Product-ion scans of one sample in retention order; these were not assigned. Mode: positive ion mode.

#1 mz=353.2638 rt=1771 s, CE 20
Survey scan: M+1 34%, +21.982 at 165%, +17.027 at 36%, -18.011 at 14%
45.0325 | 100
55.0183 | 67
71.0860 | 80
74.9524 | 18
200.7717 | 18
212.9616 | 43
215.2454 | 18
216.1364 | 18
238.0774 | 18
286.7303 | 18
295.0292 | 18

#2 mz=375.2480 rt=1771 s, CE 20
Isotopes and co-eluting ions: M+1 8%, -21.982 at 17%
69.0691 | 23
159.0182 | 4
163.1674 | 4
194.8679 | 16
202.9825 | 4
212.8901 | 20
218.0585 | 4
221.0278 | 4
239.2915 | 4
294.9105 | 15
309.7183 | 4
315.0076 | 14
321.7913 | 4
375.2469 | 100

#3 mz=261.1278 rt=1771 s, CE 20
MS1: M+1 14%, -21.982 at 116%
82.0214 | 21
95.0963 | 21
145.0286 | 100
174.1226 | 21
240.1554 | 21
254.9743 | 21

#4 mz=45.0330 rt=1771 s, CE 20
41.3952 | 100

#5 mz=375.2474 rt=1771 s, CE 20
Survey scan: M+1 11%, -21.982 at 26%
115.5883 | 9
125.2835 | 9
239.8511 | 9
257.5962 | 9
348.0099 | 46
375.2467 | 100

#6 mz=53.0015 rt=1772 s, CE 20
43.0217 | 100
48.9511 | 100

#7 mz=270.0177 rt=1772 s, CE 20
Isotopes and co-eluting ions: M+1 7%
43.0267 | 32
116.1297 | 16
136.0471 | 100
145.9658 | 27
201.9716 | 16

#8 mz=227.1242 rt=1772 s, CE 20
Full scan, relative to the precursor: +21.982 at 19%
53.0380 | 57
54.0429 | 52
77.0365 | 100
84.0809 | 88
123.9797 | 73
143.9382 | 13
208.9754 | 58

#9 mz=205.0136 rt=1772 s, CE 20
41.0398 | 100
46.6401 | 15
60.5702 | 16
65.4270 | 15
69.9681 | 15
78.7355 | 15
117.3421 | 15
125.7660 | 15

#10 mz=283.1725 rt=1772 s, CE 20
43.0194 | 29
45.0325 | 100
46.0353 | 31
50.0102 | 8
82.1495 | 8
83.0851 | 43
98.9748 | 44
135.1119 | 41
150.6754 | 8
214.3995 | 19
261.1983 | 8

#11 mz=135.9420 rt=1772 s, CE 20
52.0265 | 100
56.9406 | 79
81.7426 | 26
85.5721 | 26

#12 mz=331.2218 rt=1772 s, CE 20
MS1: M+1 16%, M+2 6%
47.9120 | 9
54.0098 | 19
79.0370 | 9
150.9143 | 51
168.9201 | 12
209.9607 | 48
221.2171 | 9
223.9396 | 30
282.8049 | 9
306.7051 | 9
331.2212 | 100

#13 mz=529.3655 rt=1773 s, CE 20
45.0325 | 100
45.0376 | 89
89.0611 | 36
165.0908 | 47
180.9814 | 65
186.8103 | 16
226.0638 | 84
258.2802 | 16
290.7256 | 16
329.2634 | 16
403.2269 | 49
425.8389 | 75
470.1533 | 16
485.3459 | 35
499.1599 | 16
513.9887 | 16

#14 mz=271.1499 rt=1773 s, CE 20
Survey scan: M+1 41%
42.0447 | 51
55.9347 | 46
78.9475 | 100
94.0417 | 14
113.8812 | 14
148.9134 | 14
149.1398 | 14
193.0264 | 71
198.1590 | 14

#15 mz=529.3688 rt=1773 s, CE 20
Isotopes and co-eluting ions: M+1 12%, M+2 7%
71.0859 | 100
121.0637 | 78
223.9947 | 20
240.8382 | 73
253.2906 | 18
398.8264 | 63

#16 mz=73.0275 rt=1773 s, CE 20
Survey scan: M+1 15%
55.9345 | 100

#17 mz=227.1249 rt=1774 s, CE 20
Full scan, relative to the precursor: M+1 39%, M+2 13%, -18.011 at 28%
41.0368 | 59
45.0333 | 77
46.0635 | 100
118.9086 | 13
164.2090 | 13
164.9713 | 13
197.1227 | 13

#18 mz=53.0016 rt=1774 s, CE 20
53.0028 | 100

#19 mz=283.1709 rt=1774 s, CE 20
40.0252 | 49
45.0323 | 100
55.0541 | 78
57.0680 | 31
63.4513 | 11
82.1980 | 11
89.0585 | 49
93.0429 | 11
104.3575 | 11
133.0877 | 47
145.0037 | 11
150.7603 | 11
154.0610 | 48
163.1493 | 33
216.9922 | 12
222.2185 | 61
224.8082 | 11
227.2728 | 11
266.5727 | 11

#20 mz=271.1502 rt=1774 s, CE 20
55.0543 | 81
57.0343 | 100
102.9446 | 69
120.9639 | 56
180.8183 | 15
210.8411 | 47
215.0333 | 15
230.7693 | 15
232.2639 | 15
255.2525 | 59

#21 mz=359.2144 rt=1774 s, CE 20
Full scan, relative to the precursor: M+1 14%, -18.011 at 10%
154.9224 | 19
199.0960 | 19
291.8683 | 21
292.6852 | 19
335.1942 | 98
359.2132 | 100

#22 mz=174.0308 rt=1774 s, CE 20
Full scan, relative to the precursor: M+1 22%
47.6947 | 22
60.8616 | 22
60.9853 | 100
101.1078 | 22
130.8037 | 22
144.1117 | 22
152.4284 | 22

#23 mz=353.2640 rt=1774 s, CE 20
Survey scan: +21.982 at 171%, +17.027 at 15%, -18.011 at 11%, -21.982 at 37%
45.0332 | 100
154.0506 | 52
160.0067 | 20
227.1279 | 95
272.9280 | 20
310.0974 | 20
315.9341 | 20

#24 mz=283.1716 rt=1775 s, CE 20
44.0121 | 98
45.0336 | 100
55.1054 | 36
57.0686 | 76
66.2023 | 11
72.5338 | 11
85.1047 | 30
86.2502 | 11
102.8728 | 12
108.6132 | 11
180.7951 | 11
221.1469 | 11
247.2386 | 40
256.0044 | 11
256.2590 | 49
278.7334 | 11

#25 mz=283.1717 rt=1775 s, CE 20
45.0331 | 49
45.0418 | 93
57.0688 | 47
69.0697 | 100
72.7160 | 10
73.0284 | 57
88.2800 | 10
134.5576 | 14
190.1353 | 10
199.9174 | 10
226.2106 | 43
242.9745 | 57

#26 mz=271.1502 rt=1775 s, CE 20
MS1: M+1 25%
168.0214 | 15
174.9828 | 100
186.2178 | 15
210.9640 | 85
212.8493 | 15
255.2458 | 73

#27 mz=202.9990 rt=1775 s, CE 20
48.6700 | 20
50.2684 | 20
50.8697 | 20
51.5197 | 20
55.9816 | 100
80.2236 | 20

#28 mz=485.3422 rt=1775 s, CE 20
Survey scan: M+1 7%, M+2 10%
45.0331 | 100
59.8919 | 5
80.8809 | 5
85.1017 | 24
100.0359 | 5
119.0491 | 17
251.9720 | 30
291.2267 | 38
331.8095 | 5
336.7463 | 5
357.8039 | 13
359.2072 | 19

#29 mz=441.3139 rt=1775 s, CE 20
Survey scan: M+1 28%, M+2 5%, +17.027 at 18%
41.0478 | 62
41.9400 | 15
43.0548 | 100
45.0327 | 25
61.0395 | 82
86.0948 | 15
146.9713 | 97
227.1255 | 67
247.2111 | 62
271.1521 | 84

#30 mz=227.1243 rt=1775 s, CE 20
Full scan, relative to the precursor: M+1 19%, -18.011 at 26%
45.0307 | 19
53.0380 | 100
88.0350 | 19
99.9636 | 17
108.1092 | 17
111.0377 | 17
132.9961 | 28
138.9456 | 57
140.1432 | 17
163.0349 | 17

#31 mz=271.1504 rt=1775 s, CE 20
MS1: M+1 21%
57.0690 | 100
104.9573 | 76
132.9007 | 71
254.2492 | 66
265.9474 | 87

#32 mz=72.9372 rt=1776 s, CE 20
55.9349 | 100
70.7750 | 20

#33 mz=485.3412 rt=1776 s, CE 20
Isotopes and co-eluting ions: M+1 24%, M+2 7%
45.0332 | 100
83.9773 | 6
135.1149 | 37
246.8157 | 29
276.8525 | 6
291.8898 | 6
302.8339 | 15
336.2593 | 14
350.9522 | 9
411.0042 | 21

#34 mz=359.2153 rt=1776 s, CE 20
41.0389 | 98
44.0580 | 75
130.0498 | 18
145.0492 | 100
276.9440 | 18
287.8651 | 18
327.2445 | 18
341.3022 | 53
359.2172 | 59

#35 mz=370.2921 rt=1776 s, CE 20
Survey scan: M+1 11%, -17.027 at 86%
45.0323 | 60
61.0405 | 100
77.0421 | 61
166.0487 | 50
179.1740 | 35
227.1282 | 54
240.8599 | 11
256.2408 | 11
285.0025 | 38
314.0734 | 11
358.4337 | 11

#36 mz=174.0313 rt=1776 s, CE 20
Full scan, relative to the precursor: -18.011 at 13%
42.4054 | 100
44.6387 | 100
54.2258 | 100
64.1745 | 100
65.1832 | 100

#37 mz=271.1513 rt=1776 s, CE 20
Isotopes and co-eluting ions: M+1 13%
43.0527 | 68
55.9331 | 52
70.0652 | 79
148.9081 | 34
192.9587 | 50
198.9455 | 100
199.0472 | 15
253.0105 | 15
253.1156 | 55
254.2442 | 53

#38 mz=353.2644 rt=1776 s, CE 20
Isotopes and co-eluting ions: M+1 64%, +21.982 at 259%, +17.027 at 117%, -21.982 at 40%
45.0331 | 91
73.0272 | 72
85.0990 | 100
93.1294 | 14
119.0472 | 58
121.0609 | 53
136.9427 | 14
140.0241 | 14
228.9840 | 72
261.9380 | 14
295.1937 | 70

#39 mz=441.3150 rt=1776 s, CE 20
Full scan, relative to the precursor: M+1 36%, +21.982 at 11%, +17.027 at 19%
50.0147 | 10
53.0117 | 18
57.0687 | 73
74.9769 | 10
165.0868 | 36
182.9210 | 10
187.9980 | 10
188.8635 | 53
209.1129 | 36
219.0809 | 39
316.1806 | 100
319.2869 | 10
354.7297 | 10
366.1339 | 10
392.8096 | 10
432.3337 | 10

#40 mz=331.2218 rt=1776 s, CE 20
57.0702 | 47
81.0691 | 46
95.0549 | 9
103.8572 | 9
132.8574 | 9
135.1167 | 39
145.9665 | 22
166.9003 | 52
203.9775 | 29
227.7659 | 9
231.0110 | 31
234.0901 | 27
248.8379 | 45
331.2210 | 100

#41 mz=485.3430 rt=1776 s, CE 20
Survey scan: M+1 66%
45.0314 | 82
57.0699 | 76
89.0584 | 100
138.8993 | 12
147.0014 | 43
147.0798 | 79
160.1459 | 12
169.9829 | 12
192.2281 | 12
196.9462 | 12
359.1951 | 44
382.8062 | 12
401.4543 | 12
441.3826 | 29
471.8179 | 12

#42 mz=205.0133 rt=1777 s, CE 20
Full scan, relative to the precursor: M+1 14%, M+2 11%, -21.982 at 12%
56.9416 | 100
72.9361 | 74
78.0439 | 79
164.1164 | 19

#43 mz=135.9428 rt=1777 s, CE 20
40.3991 | 100
43.7505 | 100
61.4122 | 100
63.8425 | 100
91.3782 | 100
106.1101 | 100

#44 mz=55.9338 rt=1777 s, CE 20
48.7775 | 28
55.9337 | 100

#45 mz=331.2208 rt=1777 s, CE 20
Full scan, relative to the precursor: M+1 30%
43.0549 | 86
55.9341 | 27
116.8591 | 16
132.9040 | 41
146.9669 | 100
165.7959 | 16
165.8953 | 77
177.9120 | 55
180.9848 | 59
190.0221 | 57
201.9221 | 57
210.9800 | 43
223.7537 | 16
241.9470 | 46
331.2194 | 55

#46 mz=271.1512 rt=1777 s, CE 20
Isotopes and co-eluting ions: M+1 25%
45.0324 | 100
73.0646 | 72
109.9273 | 45
146.9558 | 14
149.8316 | 14
173.0251 | 14
213.1934 | 14
227.2278 | 14
244.2606 | 55
267.8625 | 14

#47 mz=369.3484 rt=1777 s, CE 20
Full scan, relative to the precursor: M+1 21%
43.0545 | 100
45.0345 | 58
74.0039 | 37
85.0147 | 15
107.0839 | 97
121.0627 | 63
136.9795 | 15
150.9644 | 61
176.7999 | 15
201.0568 | 15
262.2584 | 44
289.9782 | 68
335.2712 | 15
369.3469 | 37

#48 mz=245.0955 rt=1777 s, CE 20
104.0495 | 24
128.0786 | 24
164.9874 | 100
219.9008 | 97

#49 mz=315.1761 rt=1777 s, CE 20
103.9084 | 100
142.1261 | 100
180.1173 | 100
258.7275 | 100

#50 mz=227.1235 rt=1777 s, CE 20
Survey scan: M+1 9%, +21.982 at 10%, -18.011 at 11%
45.0321 | 81
51.0223 | 75
131.0020 | 100
203.0004 | 13

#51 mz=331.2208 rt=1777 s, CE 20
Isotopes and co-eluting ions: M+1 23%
41.0378 | 76
55.9325 | 43
56.9480 | 45
60.9917 | 10
72.9356 | 55
109.8649 | 10
119.8445 | 10
130.9749 | 52
168.9355 | 36
194.9356 | 31
228.9469 | 30
269.7798 | 10
331.2198 | 100

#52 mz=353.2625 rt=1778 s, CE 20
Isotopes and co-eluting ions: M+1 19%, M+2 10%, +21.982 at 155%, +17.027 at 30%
45.0329 | 100
146.1795 | 12
166.1199 | 12
171.9108 | 64
250.7555 | 12
315.8223 | 12

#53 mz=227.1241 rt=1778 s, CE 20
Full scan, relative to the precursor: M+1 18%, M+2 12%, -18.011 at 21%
41.0377 | 97
83.1125 | 14
93.0690 | 100
103.0163 | 14
167.8463 | 14

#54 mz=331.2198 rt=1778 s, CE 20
55.9337 | 13
56.9346 | 9
57.0690 | 73
59.9686 | 5
68.0475 | 22
121.1402 | 5
132.9028 | 21
145.9867 | 6
150.8645 | 5
165.9881 | 32
223.9462 | 23
243.0553 | 5
269.2407 | 19
281.8964 | 5
331.2242 | 100

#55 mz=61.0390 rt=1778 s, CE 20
57.6795 | 100

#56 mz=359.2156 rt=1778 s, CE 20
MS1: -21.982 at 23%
168.9247 | 66
207.9433 | 26
226.2409 | 26
303.2878 | 26
305.9461 | 100

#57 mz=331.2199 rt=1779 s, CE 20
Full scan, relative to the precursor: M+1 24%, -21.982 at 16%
41.0392 | 84
57.0691 | 74
57.0756 | 59
61.0397 | 64
67.0543 | 61
132.9017 | 24
144.1872 | 13
146.9712 | 91
151.9124 | 47
163.9783 | 100
166.9330 | 53
168.9214 | 53
180.9156 | 71
185.9288 | 49
189.0898 | 34
201.9198 | 37
223.9183 | 13
240.9887 | 57
286.9776 | 60
303.1941 | 41
313.2716 | 50
331.2220 | 93

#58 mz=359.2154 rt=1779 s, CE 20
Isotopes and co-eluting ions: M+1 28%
41.0380 | 63
45.0342 | 73
86.9266 | 10
143.9646 | 10
252.1512 | 10
260.7743 | 10
265.3168 | 10
270.8777 | 24
301.7350 | 10
341.3011 | 42
359.2126 | 100

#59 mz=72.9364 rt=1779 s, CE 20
40.6973 | 6
44.9458 | 6
55.9343 | 100
65.2035 | 6

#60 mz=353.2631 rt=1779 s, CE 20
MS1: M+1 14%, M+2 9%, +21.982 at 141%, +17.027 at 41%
45.0332 | 100
61.0404 | 38
180.0119 | 8
184.9887 | 8
224.1818 | 8

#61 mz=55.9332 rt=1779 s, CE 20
54.8212 | 24
55.9314 | 100

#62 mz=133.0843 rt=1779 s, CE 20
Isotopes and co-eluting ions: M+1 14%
45.3471 | 28
53.0370 | 84
55.9324 | 100
65.8243 | 28
102.3124 | 28
125.5440 | 28

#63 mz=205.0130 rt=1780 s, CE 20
56.9416 | 100
57.6652 | 24
68.1396 | 24
84.9585 | 100
94.6279 | 24
130.1933 | 24
173.6749 | 24

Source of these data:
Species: Homo sapiens
MS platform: Bruker TIMS tof MS
Material: urine
Extract: FASP residue (concentrate)
Sample: chromatography: Reversed phase; Bruker Intensity Solo 1.8 C18-2 (2.1 × 100 mm 1.8 μm 90 Å)
Data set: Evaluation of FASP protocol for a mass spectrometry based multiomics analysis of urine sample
